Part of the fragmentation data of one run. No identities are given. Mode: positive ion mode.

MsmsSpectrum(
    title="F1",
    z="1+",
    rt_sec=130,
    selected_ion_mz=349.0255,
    msms=[(261.028,5),(263.042,8),(277.022,5),(277.058,8),(279.037,6),(280.003,15),(282.021,6),(289.059,20),(303.040,6),(306.003,5),(321.027,39),(323.046,8),(331.012,5),(349.026,100)]
)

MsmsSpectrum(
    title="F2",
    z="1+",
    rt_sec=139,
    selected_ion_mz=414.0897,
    msms=[(289.057,2),(349.025,45),(367.036,100),(369.031,21)]
)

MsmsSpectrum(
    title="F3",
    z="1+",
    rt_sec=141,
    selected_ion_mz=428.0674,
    msms=[(321.031,3),(349.025,50),(367.036,100),(369.032,18)]
)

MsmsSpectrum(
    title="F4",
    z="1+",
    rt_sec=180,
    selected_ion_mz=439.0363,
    msms=[(120.044,1),(190.032,24),(268.021,6),(303.037,3),(324.026,1),(326.042,4),(351.037,7),(369.048,24),(391.014,2),(403.017,2),(405.050,1),(409.024,4),(421.025,49),(439.036,100)]
)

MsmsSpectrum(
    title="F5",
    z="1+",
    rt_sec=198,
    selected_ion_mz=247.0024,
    msms=[(154.023,4),(172.063,3),(181.033,5),(192.002,20),(209.029,100),(247.002,61)]
)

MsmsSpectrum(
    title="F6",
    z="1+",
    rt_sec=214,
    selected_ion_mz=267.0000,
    msms=[(179.060,7),(213.021,4),(214.029,20),(248.998,100),(252.004,12)]
)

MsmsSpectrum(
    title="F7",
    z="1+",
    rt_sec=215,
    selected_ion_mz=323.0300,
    msms=[(250.005,2),(277.029,46),(305.024,50),(323.034,100)]
)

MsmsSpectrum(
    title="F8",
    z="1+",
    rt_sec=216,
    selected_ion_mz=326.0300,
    msms=[(128.052,3),(129.056,2),(172.042,3),(191.035,2),(253.006,2),(279.026,2),(280.029,44),(308.024,49),(326.035,100)]
)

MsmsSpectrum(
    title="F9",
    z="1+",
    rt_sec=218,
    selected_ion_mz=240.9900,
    msms=[(143.085,6),(152.026,8),(177.021,15),(181.101,8),(195.116,4),(197.096,2),(197.987,12),(205.016,43),(206.024,2),(212.998,45),(213.127,4),(223.027,3),(223.967,3),(240.992,100)]
)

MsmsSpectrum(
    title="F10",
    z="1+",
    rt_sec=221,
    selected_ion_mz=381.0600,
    msms=[(289.050,3),(323.013,5),(324.021,32),(339.045,81),(381.055,100)]
)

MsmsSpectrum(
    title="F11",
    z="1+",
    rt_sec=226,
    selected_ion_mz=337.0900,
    msms=[(250.005,21),(263.013,8),(319.076,89),(337.086,100)]
)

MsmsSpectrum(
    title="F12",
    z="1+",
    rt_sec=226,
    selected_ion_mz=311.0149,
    msms=[(265.010,19),(293.005,100),(311.014,88)]
)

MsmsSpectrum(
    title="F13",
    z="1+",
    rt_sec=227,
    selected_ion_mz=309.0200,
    msms=[(252.002,5),(263.013,17),(291.008,100),(309.018,53)]
)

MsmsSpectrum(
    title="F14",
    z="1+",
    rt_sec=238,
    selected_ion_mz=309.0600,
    msms=[(251.013,32),(277.029,100)]
)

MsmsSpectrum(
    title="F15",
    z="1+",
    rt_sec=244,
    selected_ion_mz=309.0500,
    msms=[(251.013,33),(277.029,100)]
)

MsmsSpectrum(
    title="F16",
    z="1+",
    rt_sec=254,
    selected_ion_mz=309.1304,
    msms=[(80.870,1),(148.916,1),(170.045,1),(186.110,1),(251.014,4),(277.029,17),(309.130,100)]
)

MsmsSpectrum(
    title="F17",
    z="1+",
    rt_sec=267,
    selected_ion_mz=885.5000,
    msms=[(104.948,2),(255.089,7),(293.141,10),(295.156,18),(311.153,23),(313.168,59),(331.176,4),(407.846,2),(491.339,4),(515.341,10),(533.351,100),(551.358,5),(559.329,3),(709.421,3)]
)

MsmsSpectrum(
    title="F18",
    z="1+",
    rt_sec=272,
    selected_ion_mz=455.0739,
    msms=[(91.864,4),(126.168,5),(138.054,6),(210.988,5),(215.119,9),(230.024,24),(233.112,19),(248.036,11),(317.038,8),(337.030,8),(396.307,5),(437.082,93),(455.080,100)]
)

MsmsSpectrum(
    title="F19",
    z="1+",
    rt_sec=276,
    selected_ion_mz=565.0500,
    msms=[(121.029,26),(158.920,3),(168.014,3),(278.024,100),(283.130,27),(292.970,19),(305.112,20),(305.172,4),(309.996,54),(315.156,4),(398.046,44),(430.017,46),(432.019,2),(555.793,3)]
)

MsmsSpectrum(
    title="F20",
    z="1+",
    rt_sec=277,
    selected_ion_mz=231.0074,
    msms=[(155.060,2),(156.068,59),(166.023,10),(193.034,100),(194.042,35),(231.008,50)]
)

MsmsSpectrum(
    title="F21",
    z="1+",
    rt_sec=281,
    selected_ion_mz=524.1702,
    msms=[(153.091,5),(181.101,8),(182.104,8),(212.237,31),(237.184,8),(238.188,8),(246.019,55),(257.114,40),(265.179,25),(266.183,24),(283.190,8),(284.193,4),(301.140,100),(524.171,11)]
)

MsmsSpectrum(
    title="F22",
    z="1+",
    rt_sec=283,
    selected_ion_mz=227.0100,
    msms=[(156.068,56),(164.026,9),(191.037,100),(192.045,34),(227.014,48)]
)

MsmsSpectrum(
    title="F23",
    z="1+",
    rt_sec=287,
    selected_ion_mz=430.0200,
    msms=[(121.028,25),(178.032,30),(181.101,18),(195.116,3),(210.022,5),(231.032,3),(241.122,3),(247.009,12),(252.993,25),(275.004,8),(351.035,3),(366.046,14),(394.041,100),(430.017,6)]
)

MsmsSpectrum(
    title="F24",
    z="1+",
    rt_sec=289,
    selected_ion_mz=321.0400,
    msms=[(86.990,15),(119.016,8),(141.978,4),(203.027,42),(261.015,56),(321.036,100)]
)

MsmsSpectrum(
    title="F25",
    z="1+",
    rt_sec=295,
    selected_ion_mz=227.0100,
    msms=[(155.060,2),(156.068,55),(164.026,9),(186.222,6),(191.037,100),(192.045,31),(227.014,47)]
)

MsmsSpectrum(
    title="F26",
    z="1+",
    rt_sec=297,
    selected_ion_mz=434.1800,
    msms=[(178.032,2),(179.190,2),(208.042,13),(209.045,9),(389.155,2),(416.083,3),(417.149,46),(434.176,100)]
)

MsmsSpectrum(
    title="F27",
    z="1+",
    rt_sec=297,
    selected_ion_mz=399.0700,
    msms=[(324.021,11),(325.029,4),(326.037,2),(339.045,2),(353.060,27),(381.055,63),(399.066,100)]
)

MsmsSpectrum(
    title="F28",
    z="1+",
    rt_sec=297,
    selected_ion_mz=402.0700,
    msms=[(327.022,10),(328.030,3),(342.044,1),(356.061,24),(384.056,59),(402.066,100)]
)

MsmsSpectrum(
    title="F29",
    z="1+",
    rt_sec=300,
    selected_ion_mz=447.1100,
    msms=[(120.044,6),(137.005,23),(178.032,18),(190.032,2),(204.047,2),(208.042,100),(220.043,3),(222.058,7),(278.029,4),(415.078,21),(429.093,5)]
)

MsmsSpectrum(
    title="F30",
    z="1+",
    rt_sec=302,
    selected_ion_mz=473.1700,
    msms=[(236.998,2),(248.999,2),(250.006,5),(255.068,3),(263.013,13),(276.021,3),(277.028,1),(283.100,2),(319.076,13),(320.084,1),(367.120,5),(402.087,4),(437.198,17),(473.174,100)]
)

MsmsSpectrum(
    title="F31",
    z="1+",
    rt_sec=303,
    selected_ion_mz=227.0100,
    msms=[(90.977,5),(156.068,57),(164.026,10),(186.221,8),(191.037,100),(192.045,31),(227.014,52)]
)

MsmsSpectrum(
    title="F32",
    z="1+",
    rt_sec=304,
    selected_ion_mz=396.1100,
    msms=[(120.044,3),(137.005,4),(190.032,8),(201.091,3),(244.145,6),(252.001,1),(253.006,3),(260.164,1),(277.125,1),(336.092,3),(343.263,3),(362.175,1),(364.087,20),(396.113,100)]
)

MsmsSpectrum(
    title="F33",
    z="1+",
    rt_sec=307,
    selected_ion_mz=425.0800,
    msms=[(131.049,2),(221.153,3),(222.157,5),(223.159,3),(289.052,5),(291.047,2),(309.037,2),(324.021,30),(325.028,3),(326.018,32),(365.041,2),(379.071,1),(407.069,10),(425.076,100)]
)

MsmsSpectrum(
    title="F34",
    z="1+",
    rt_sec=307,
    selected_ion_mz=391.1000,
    msms=[(149.023,19),(155.107,13),(236.998,100),(350.025,3),(355.121,21),(368.041,3),(391.099,25)]
)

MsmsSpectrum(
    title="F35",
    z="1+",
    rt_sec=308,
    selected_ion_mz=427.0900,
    msms=[(291.068,4),(324.021,12),(325.029,14),(326.035,7),(381.092,25),(409.086,100)]
)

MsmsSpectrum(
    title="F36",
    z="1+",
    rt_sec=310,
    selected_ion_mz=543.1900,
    msms=[(203.143,11),(219.174,100),(250.006,4),(275.166,6),(307.003,2),(543.195,51)]
)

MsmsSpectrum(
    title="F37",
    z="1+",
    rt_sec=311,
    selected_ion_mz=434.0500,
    msms=[(121.028,7),(178.033,19),(190.032,32),(203.037,20),(208.043,6),(219.174,7),(236.999,7),(239.014,4),(254.991,4),(263.014,5),(282.985,14),(297.003,5),(380.059,27),(387.998,100)]
)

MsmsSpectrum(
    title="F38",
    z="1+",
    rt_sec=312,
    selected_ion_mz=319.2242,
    msms=[(118.059,2),(145.100,2),(170.915,2),(189.091,14),(200.042,2),(203.107,4),(231.174,3),(235.096,10),(273.184,25),(273.214,2),(276.001,2),(277.146,3),(291.027,4),(319.224,100)]
)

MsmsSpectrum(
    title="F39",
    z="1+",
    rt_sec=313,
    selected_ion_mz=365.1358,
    msms=[(215.037,4),(216.045,14),(250.006,28),(251.013,33),(263.014,6),(319.076,6),(324.022,4),(347.108,100)]
)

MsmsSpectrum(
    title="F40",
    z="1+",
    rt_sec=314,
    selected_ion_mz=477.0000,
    msms=[(179.060,9),(203.037,9),(214.029,18),(236.998,8),(238.995,6),(248.998,53),(250.006,11),(250.995,52),(252.003,10),(430.999,6),(441.025,6),(458.995,11),(459.197,26),(477.001,100)]
)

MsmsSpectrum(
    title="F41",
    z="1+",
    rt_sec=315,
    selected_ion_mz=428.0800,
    msms=[(129.070,1),(232.005,1),(250.995,3),(251.999,5),(253.007,1),(278.990,28),(279.993,36),(354.046,1),(382.077,3),(396.074,4),(428.082,100)]
)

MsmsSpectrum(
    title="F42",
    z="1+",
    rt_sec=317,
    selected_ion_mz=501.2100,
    msms=[(236.998,2),(248.998,2),(250.005,6),(255.068,2),(263.013,13),(276.021,3),(280.969,1),(311.130,2),(347.107,11),(359.033,1),(367.121,5),(402.089,3),(465.230,16),(501.206,100)]
)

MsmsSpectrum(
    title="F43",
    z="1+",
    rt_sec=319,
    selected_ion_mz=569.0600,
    msms=[(143.085,12),(209.131,2),(227.143,2),(251.013,6),(263.012,2),(265.011,2),(302.037,6),(304.035,7),(317.060,100),(318.064,6),(319.057,90),(569.064,43)]
)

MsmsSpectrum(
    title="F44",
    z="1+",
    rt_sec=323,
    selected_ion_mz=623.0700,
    msms=[(120.044,10),(130.998,4),(137.005,5),(178.032,40),(190.032,7),(203.037,5),(205.043,5),(208.042,22),(216.048,13),(236.998,100),(250.035,5),(267.062,5),(387.083,31),(416.038,8)]
)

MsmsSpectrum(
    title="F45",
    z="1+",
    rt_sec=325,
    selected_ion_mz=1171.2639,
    msms=[(75.940,4),(313.977,8),(343.005,46),(410.000,21),(494.091,35),(533.141,39),(577.130,100)]
)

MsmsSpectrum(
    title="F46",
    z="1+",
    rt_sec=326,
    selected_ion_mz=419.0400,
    msms=[(167.105,5),(169.101,4),(180.048,42),(181.051,32),(182.042,4),(236.995,4),(237.184,8),(238.002,5),(238.995,80),(239.998,100),(289.008,36),(333.988,17),(361.218,6),(411.400,4)]
)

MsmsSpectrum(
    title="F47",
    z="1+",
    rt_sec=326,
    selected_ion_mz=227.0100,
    msms=[(90.976,22),(100.112,2),(156.068,62),(164.026,7),(186.221,11),(191.037,100),(192.045,36),(227.013,55)]
)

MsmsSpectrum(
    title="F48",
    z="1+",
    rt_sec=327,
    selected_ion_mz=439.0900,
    msms=[(143.085,6),(250.006,25),(251.013,25),(263.011,4),(276.990,4),(324.021,100),(325.029,11),(326.038,4),(341.059,4),(354.068,14),(367.076,19),(381.092,68),(407.069,34),(421.087,13)]
)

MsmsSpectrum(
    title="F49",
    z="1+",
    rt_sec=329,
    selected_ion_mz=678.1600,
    msms=[(121.028,8),(162.055,23),(175.057,83),(222.076,100),(238.995,8),(251.013,7),(391.077,5),(397.311,6),(408.199,7),(425.064,35),(431.963,9),(433.965,7),(616.345,10),(633.733,6)]
)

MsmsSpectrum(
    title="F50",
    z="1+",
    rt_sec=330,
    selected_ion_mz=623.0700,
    msms=[(120.044,6),(137.005,6),(178.032,29),(190.032,7),(208.043,17),(216.048,5),(236.998,100),(238.995,19),(250.035,6),(267.061,6),(367.056,13),(385.066,6),(387.083,38),(416.037,4)]
)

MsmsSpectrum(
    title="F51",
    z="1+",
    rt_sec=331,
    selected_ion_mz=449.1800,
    msms=[(81.070,2),(93.070,1),(97.065,3),(99.080,4),(181.159,9),(250.006,3),(251.013,34),(291.045,1),(305.060,5),(319.077,3),(321.092,2),(431.030,2),(431.161,13),(449.175,100)]
)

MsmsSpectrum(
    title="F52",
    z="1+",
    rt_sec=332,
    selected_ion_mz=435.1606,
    msms=[(143.085,32),(167.085,32),(175.076,18),(181.101,16),(236.998,37),(250.006,13),(251.014,11),(263.013,12),(274.005,17),(275.014,26),(288.020,11),(361.085,27),(379.096,15),(417.091,100)]
)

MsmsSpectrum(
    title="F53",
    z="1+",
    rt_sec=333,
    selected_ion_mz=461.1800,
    msms=[(165.091,37),(191.037,38),(226.005,17),(227.013,89),(250.005,14),(251.014,15),(263.013,9),(358.063,14),(400.111,11),(407.188,16),(415.170,10),(425.152,11),(443.161,30),(461.182,100)]
)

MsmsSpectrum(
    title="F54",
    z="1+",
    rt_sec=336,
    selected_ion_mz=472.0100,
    msms=[(178.032,4),(190.032,4),(191.040,3),(222.004,100),(251.013,21),(280.970,17),(472.010,9)]
)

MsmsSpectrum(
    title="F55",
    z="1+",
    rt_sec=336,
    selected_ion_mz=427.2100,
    msms=[(141.070,4),(252.991,3),(254.000,5),(267.007,11),(280.015,3),(343.081,3),(353.027,2),(354.032,10),(365.025,5),(366.032,19),(379.041,3),(380.048,8),(395.071,100)]
)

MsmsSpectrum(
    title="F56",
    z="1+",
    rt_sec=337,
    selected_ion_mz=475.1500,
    msms=[(81.922,2),(222.003,8),(223.006,9),(250.004,4),(252.002,3),(263.014,93),(292.049,3),(294.335,2),(317.339,2),(317.818,2),(331.036,12),(457.136,4),(475.153,100)]
)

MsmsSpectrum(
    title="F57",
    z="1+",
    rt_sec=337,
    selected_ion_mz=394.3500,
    msms=[(88.079,5),(89.060,50),(118.054,5),(133.085,13),(169.907,5),(175.064,5),(184.196,6),(190.032,100),(195.122,26),(362.127,12),(365.037,11),(377.325,9)]
)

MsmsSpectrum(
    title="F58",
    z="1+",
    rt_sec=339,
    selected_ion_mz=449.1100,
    msms=[(143.085,16),(167.085,38),(181.101,7),(236.998,16),(240.044,6),(250.006,7),(251.013,8),(252.002,16),(253.011,22),(263.013,12),(274.006,13),(275.013,37),(289.029,13),(417.091,100)]
)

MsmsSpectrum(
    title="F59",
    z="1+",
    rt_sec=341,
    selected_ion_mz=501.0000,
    msms=[(204.944,1),(236.997,17),(238.995,18),(250.005,3),(263.013,28),(265.011,27),(278.004,2),(350.000,2),(457.296,2),(465.023,6),(501.001,100)]
)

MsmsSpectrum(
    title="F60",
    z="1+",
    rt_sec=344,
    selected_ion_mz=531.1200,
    msms=[(78.041,5),(181.917,6),(185.140,6),(250.005,64),(250.162,7),(265.904,6),(267.957,6),(280.968,8),(304.055,6),(461.260,11),(531.120,100)]
)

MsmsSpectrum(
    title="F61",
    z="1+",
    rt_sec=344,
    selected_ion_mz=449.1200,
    msms=[(143.085,19),(167.085,25),(181.101,15),(236.998,30),(250.005,6),(251.014,21),(265.009,6),(266.018,8),(274.005,8),(275.013,22),(288.022,12),(289.030,6),(375.045,7),(417.092,100)]
)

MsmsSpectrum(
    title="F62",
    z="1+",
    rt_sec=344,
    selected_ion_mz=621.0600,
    msms=[(120.044,19),(137.005,5),(178.032,18),(190.032,3),(208.043,100),(236.998,3),(278.024,9),(294.985,4),(381.043,14),(414.023,21),(457.976,2)]
)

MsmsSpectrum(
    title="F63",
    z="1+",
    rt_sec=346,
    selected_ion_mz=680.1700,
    msms=[(121.028,12),(236.998,3),(263.011,2),(278.024,100),(383.143,2),(398.045,28)]
)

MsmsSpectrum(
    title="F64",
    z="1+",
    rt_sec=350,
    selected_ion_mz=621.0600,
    msms=[(120.044,18),(137.005,5),(178.032,20),(208.042,100),(236.999,5),(278.024,13),(294.986,5),(381.043,23),(414.023,32)]
)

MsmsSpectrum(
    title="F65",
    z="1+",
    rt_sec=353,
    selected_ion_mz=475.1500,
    msms=[(239.001,1),(263.014,20),(303.042,1),(311.125,1),(331.039,20),(415.095,2),(429.150,3),(449.306,1),(457.145,19),(475.154,100)]
)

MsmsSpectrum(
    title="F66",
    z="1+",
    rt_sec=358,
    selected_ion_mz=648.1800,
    msms=[(167.106,3),(378.045,4),(412.007,23),(424.006,2),(425.014,2),(430.078,3),(438.022,8),(451.031,2),(494.083,10),(542.129,6),(594.197,7),(612.208,17),(630.173,3),(648.184,100)]
)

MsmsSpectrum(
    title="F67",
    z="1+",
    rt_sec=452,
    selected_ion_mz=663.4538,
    msms=[(251.046,2),(327.077,34),(383.141,55),(439.202,75),(495.265,100),(551.328,45),(607.392,29)]
)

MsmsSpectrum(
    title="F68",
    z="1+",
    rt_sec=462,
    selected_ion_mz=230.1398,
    msms=[(107.060,2),(124.087,2),(147.091,1),(148.087,22),(162.103,1),(171.092,1),(172.087,5),(188.118,4),(189.114,11),(189.139,1),(190.122,2),(202.134,1),(213.114,4),(230.142,100)]
)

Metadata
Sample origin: Pseudomonas
MS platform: Q Exactive
Study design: Bioactivity-guided fractionation of a crude Pseudomonas extract. The extract was separated by solid-phase extraction steps and numbered fractions, which were analysed by LC-MS/MS.
Fraction: 10
Project: Fractions Pseudomonas
Accession: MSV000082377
